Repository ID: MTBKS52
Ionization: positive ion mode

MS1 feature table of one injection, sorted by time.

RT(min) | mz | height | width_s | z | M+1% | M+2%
17.71 | 854.750 | 2.2e1 | 5 | - | - | -
17.71 | 861.412 | 2.0e1 | 5 | - | - | -
17.72 | 623.585 | 6.1e1 | 4 | - | - | -
17.72 | 644.547 | 6.1e1 | 6 | - | - | -
17.72 | 722.650 | 5.6e1 | 6 | - | - | -
17.72 | 631.539 | 5.6e1 | 12 | - | - | -
17.72 | 698.611 | 5.3e1 | 6 | - | - | -
17.72 | 588.503 | 5.3e1 | 3 | - | - | -
17.72 | 1210.601 | 3.6e1 | 10 | - | - | -
17.72 | 583.574 | 3.1e1 | 5 | - | - | -
17.72 | 584.549 | 2.7e1 | 5 | - | - | -
17.72 | 294.929 | 2.5e1 | 5 | - | - | -
17.72 | 555.528 | 2.5e1 | 6 | - | - | -
17.72 | 565.509 | 4.4e1 | 5 | - | - | -
17.72 | 685.584 | 4.3e1 | 4 | - | - | -
17.72 | 1074.656 | 3.6e1 | 7 | - | - | -
17.72 | 1081.729 | 3.4e1 | 4 | - | - | -
17.72 | 1346.579 | 2.9e1 | 8 | - | - | -
17.72 | 541.519 | 2.8e1 | 7 | - | - | -
17.73 | 605.859 | 5.8e1 | 7 | - | - | -
17.73 | 724.646 | 4.8e1 | 8 | - | - | -
17.73 | 560.477 | 4.4e1 | 8 | - | - | -
17.73 | 643.543 | 4.3e1 | 3 | - | - | -
17.73 | 945.757 | 4.2e1 | 3 | - | - | -
17.73 | 615.516 | 3.8e1 | 3 | - | - | -
17.73 | 521.458 | 2.1e1 | 3 | - | - | -
17.74 | 645.548 | 5.9e1 | 3 | - | - | -
17.74 | 609.570 | 5.3e1 | 8 | - | - | -
17.74 | 673.584 | 5.1e1 | 5 | - | - | -
17.74 | 567.519 | 4.5e1 | 5 | - | - | -
17.74 | 738.649 | 4.1e1 | 5 | - | - | -
17.74 | 506.433 | 2.7e1 | 6 | - | - | -
17.75 | 657.547 | 3.9e1 | 5 | - | - | -
17.75 | 697.593 | 3.7e1 | 5 | - | - | -
17.75 | 510.467 | 3.5e1 | 6 | - | - | -
17.75 | 567.870 | 2.3e1 | 5 | - | - | -
17.76 | 656.558 | 6.0e1 | 9 | - | - | -
17.76 | 599.484 | 5.0e1 | 5 | - | - | -
17.76 | 699.606 | 4.5e1 | 5 | - | - | -
17.76 | 563.491 | 4.4e1 | 6 | - | - | -
17.76 | 813.637 | 3.3e1 | 8 | - | - | -
17.76 | 520.444 | 3.1e1 | 6 | - | - | -
17.76 | 556.533 | 3.1e1 | 3 | - | - | -
17.76 | 1045.655 | 1.9e1 | 4 | - | - | -
17.77 | 675.583 | 5.5e1 | 6 | - | - | -
17.77 | 579.510 | 5.2e1 | 8 | - | - | -
17.77 | 587.484 | 4.7e1 | 2 | - | - | -
17.77 | 938.682 | 4.7e1 | 4 | - | - | -
17.77 | 870.707 | 4.7e1 | 4 | - | - | -
17.77 | 589.503 | 4.5e1 | 5 | - | - | -
17.77 | 705.647 | 3.9e1 | 3 | - | - | -
17.77 | 537.478 | 3.0e1 | 8 | - | - | -
17.77 | 572.468 | 2.7e1 | 5 | - | - | -
17.77 | 639.619 | 2.7e1 | 7 | - | - | -
17.77 | 571.458 | 2.7e1 | 9 | - | - | -
17.77 | 1081.710 | 2.5e1 | 3 | - | - | -
17.77 | 215.120 | 2.3e1 | 9 | - | - | -
17.78 | 554.525 | 5.7e1 | 5 | - | - | -
17.78 | 714.619 | 5.2e1 | 4 | - | - | -
17.78 | 401.917 | 5.2e1 | 10 | - | - | -
17.78 | 683.587 | 4.9e1 | 3 | - | - | -
17.78 | 600.505 | 4.6e1 | 9 | - | - | -
17.78 | 105.960 | 4.4e1 | 5 | - | - | -
17.78 | 687.611 | 3.6e1 | 4 | - | - | -
17.78 | 546.460 | 3.6e1 | 5 | - | - | -
17.78 | 558.465 | 2.9e1 | 4 | - | - | -
17.78 | 559.462 | 2.6e1 | 3 | - | - | -
17.78 | 548.481 | 4.7e1 | 12 | - | - | -
17.78 | 545.437 | 2.5e1 | 4 | - | - | -
17.79 | 821.489 | 4.3e1 | 4 | - | - | -
17.79 | 679.620 | 4.2e1 | 3 | - | - | -
17.79 | 598.483 | 2.7e1 | 3 | - | - | -
17.80 | 711.591 | 3.5e1 | 4 | - | - | -
17.83 | 138.979 | 5.2e1 | 2 | - | - | -
17.83 | 178.991 | 3.5e1 | 4 | - | - | -
17.83 | 426.737 | 3.0e1 | 4 | - | - | -
17.84 | 420.767 | 3.4e1 | 3 | - | - | -
17.84 | 240.883 | 3.1e1 | 4 | - | - | -
17.84 | 225.904 | 2.9e1 | 6 | - | - | -
17.85 | 156.970 | 4.2e1 | 4 | - | - | -
17.85 | 124.963 | 3.4e1 | 5 | - | - | -
17.85 | 126.972 | 3.3e1 | 4 | - | - | -
17.85 | 179.991 | 1.6e1 | 3 | - | - | -
17.87 | 259.883 | 4.9e1 | 3 | - | - | -
17.87 | 159.963 | 4.2e1 | 4 | - | - | -
17.87 | 115.967 | 3.5e1 | 6 | - | - | -
17.87 | 413.711 | 2.3e1 | 4 | - | - | -
17.87 | 414.719 | 1.3e1 | 3 | - | - | -
17.88 | 353.818 | 5.2e1 | 5 | - | - | -
17.88 | 425.741 | 4.9e1 | 2 | - | - | -
17.88 | 374.774 | 2.3e1 | 4 | - | - | -
17.88 | 139.472 | 1.6e1 | 3 | - | - | -
17.89 | 354.822 | 4.9e1 | 2 | - | - | -
17.89 | 286.879 | 4.1e1 | 3 | - | - | -
17.89 | 212.880 | 3.0e1 | 5 | - | - | -
17.89 | 215.885 | 2.4e1 | 4 | - | - | -
17.89 | 199.984 | 2.3e1 | 9 | - | - | -
17.89 | 251.911 | 1.5e1 | 4 | - | - | -
17.89 | 611.570 | 1.3e1 | 3 | - | - | -
17.90 | 143.043 | 1.7e1 | 6 | - | - | -
17.90 | 435.708 | 1.5e1 | 4 | - | - | -
17.90 | 108.966 | 1.3e1 | 6 | - | - | -
17.92 | 275.881 | 4.9e1 | 5 | - | - | -
17.92 | 156.966 | 4.0e1 | 3 | - | - | -
17.92 | 421.779 | 2.0e1 | 4 | - | - | -
17.92 | 506.697 | 6.9e0 | 4 | - | - | -
17.93 | 169.978 | 5.9e1 | 7 | - | - | -
17.93 | 145.933 | 4.8e1 | 5 | - | - | -
17.93 | 420.759 | 3.9e1 | 6 | - | - | -
17.93 | 138.969 | 1.9e1 | 4 | - | - | -
17.94 | 453.759 | 6.0e1 | 4 | - | - | -
17.94 | 110.524 | 3.2e1 | 7 | - | - | -
17.94 | 102.017 | 2.1e1 | 8 | - | - | -
17.94 | 122.968 | 1.2e1 | 4 | - | - | -
17.94 | 463.694 | 1.1e1 | 4 | - | - | -
17.94 | 521.679 | 9.1e0 | 4 | - | - | -
17.94 | 408.765 | 5.6e1 | 9 | - | - | -
17.94 | 158.004 | 5.2e1 | 9 | - | - | -
17.94 | 117.940 | 2.5e1 | 6 | - | - | -
17.94 | 127.971 | 1.9e1 | 4 | - | - | -
17.94 | 105.961 | 7.1e0 | 4 | - | - | -
17.95 | 494.786 | 2.2e1 | 5 | - | - | -
17.95 | 136.463 | 1.3e1 | 7 | - | - | -
17.96 | 147.970 | 5.9e1 | 13 | - | - | -
17.96 | 109.024 | 2.0e1 | 9 | - | - | -
17.96 | 137.970 | 1.5e1 | 4 | - | - | -
17.96 | 206.431 | 9.1e0 | 3 | - | - | -
17.97 | 246.859 | 5.8e1 | 5 | - | - | -
17.97 | 149.956 | 5.0e1 | 9 | - | - | -
17.97 | 451.757 | 1.9e1 | 5 | - | - | -
17.97 | 125.474 | 1.8e1 | 10 | - | - | -
17.97 | 170.983 | 9.1e0 | 4 | - | - | -
17.98 | 171.994 | 5.9e1 | 17 | - | - | -
17.98 | 148.968 | 1.2e1 | 5 | - | - | -
17.99 | 131.976 | 2.4e1 | 3 | - | - | -
17.99 | 127.456 | 1.5e1 | 9 | - | - | -
18.00 | 414.722 | 4.4e1 | 7 | - | - | -
18.00 | 144.983 | 3.3e1 | 10 | - | - | -
18.00 | 423.773 | 9.1e0 | 3 | - | - | -
18.00 | 414.730 | 4.7e1 | 3 | - | - | -
18.00 | 185.962 | 3.7e1 | 7 | - | - | -
18.01 | 293.841 | 3.7e1 | 3 | - | - | -
18.01 | 185.919 | 2.5e1 | 5 | - | - | -
18.01 | 309.826 | 2.0e1 | 6 | - | - | -
18.01 | 223.909 | 1.9e1 | 4 | - | - | -
18.01 | 199.988 | 1.5e1 | 2 | - | - | -
18.01 | 110.964 | 8.1e0 | 4 | - | - | -
18.02 | 385.813 | 3.1e1 | 3 | - | - | -
18.02 | 415.728 | 1.7e1 | 5 | - | - | -
18.02 | 332.858 | 1.2e1 | 5 | - | - | -
18.03 | 576.620 | 1.3e1 | 4 | - | - | -
18.04 | 338.826 | 3.4e1 | 4 | - | - | -
18.04 | 455.744 | 2.2e1 | 10 | - | - | -
18.04 | 134.478 | 1.3e1 | 8 | - | - | -
18.04 | 121.969 | 6.7e0 | 5 | - | - | -
18.05 | 143.039 | 1.6e1 | 4 | - | - | -
18.05 | 652.611 | 9.1e0 | 5 | - | - | -
18.05 | 206.926 | 8.1e0 | 4 | - | - | -
18.05 | 334.860 | 5.9e1 | 9 | - | - | -
18.05 | 112.963 | 4.6e1 | 9 | - | - | -
18.05 | 173.949 | 1.1e1 | 4 | - | - | -
18.05 | 136.466 | 1.0e1 | 4 | - | - | -
18.06 | 139.968 | 5.9e1 | 3 | - | - | -
18.06 | 169.977 | 2.9e1 | 4 | - | - | -
18.06 | 386.815 | 2.0e1 | 3 | - | - | -
18.06 | 185.914 | 1.6e1 | 3 | - | - | -
18.06 | 180.988 | 1.1e1 | 7 | - | - | -
18.06 | 398.739 | 9.1e0 | 6 | - | - | -
18.06 | 138.995 | 8.9e0 | 6 | - | - | -
18.06 | 562.609 | 8.1e0 | 3 | - | - | -
18.06 | 166.449 | 7.1e0 | 6 | - | - | -
18.07 | 153.000 | 7.1e0 | 5 | - | - | -
18.08 | 115.973 | 3.8e1 | 17 | - | - | -
18.08 | 165.449 | 3.4e1 | 17 | - | - | -
18.08 | 294.839 | 9.5e0 | 3 | - | - | -
18.09 | 361.786 | 1.1e1 | 5 | - | - | -
18.09 | 300.895 | 9.1e0 | 4 | - | - | -
18.09 | 241.393 | 8.1e0 | 4 | - | - | -
18.10 | 566.643 | 7.1e0 | 4 | - | - | -
18.10 | 310.835 | 4.3e1 | 9 | - | - | -
18.10 | 184.983 | 2.1e1 | 9 | - | - | -
18.11 | 275.883 | 2.7e1 | 10 | - | - | -
18.11 | 276.892 | 1.9e1 | 7 | - | - | -
18.11 | 503.722 | 8.1e0 | 4 | - | - | -
18.12 | 363.774 | 3.6e1 | 11 | - | - | -
18.12 | 259.879 | 3.2e1 | 6 | - | - | -
18.12 | 291.852 | 1.6e1 | 6 | - | - | -
18.13 | 414.730 | 4.2e1 | 5 | - | - | -
18.13 | 140.961 | 1.6e1 | 6 | - | - | -
18.14 | 293.837 | 4.4e1 | 12 | - | - | -
18.14 | 125.474 | 1.2e1 | 5 | - | - | -
18.14 | 335.858 | 7.5e0 | 4 | - | - | -
18.15 | 234.940 | 4.2e1 | 11 | - | - | -
18.16 | 285.883 | 1.5e1 | 7 | - | - | -
18.16 | 131.934 | 1.3e1 | 8 | - | - | -
18.16 | 294.852 | 1.1e1 | 4 | - | - | -
18.16 | 562.609 | 1.1e1 | 4 | - | - | -
18.16 | 228.887 | 7.1e0 | 3 | - | - | -
18.17 | 310.840 | 3.1e1 | 6 | - | - | -
18.17 | 117.943 | 2.3e1 | 4 | - | - | -
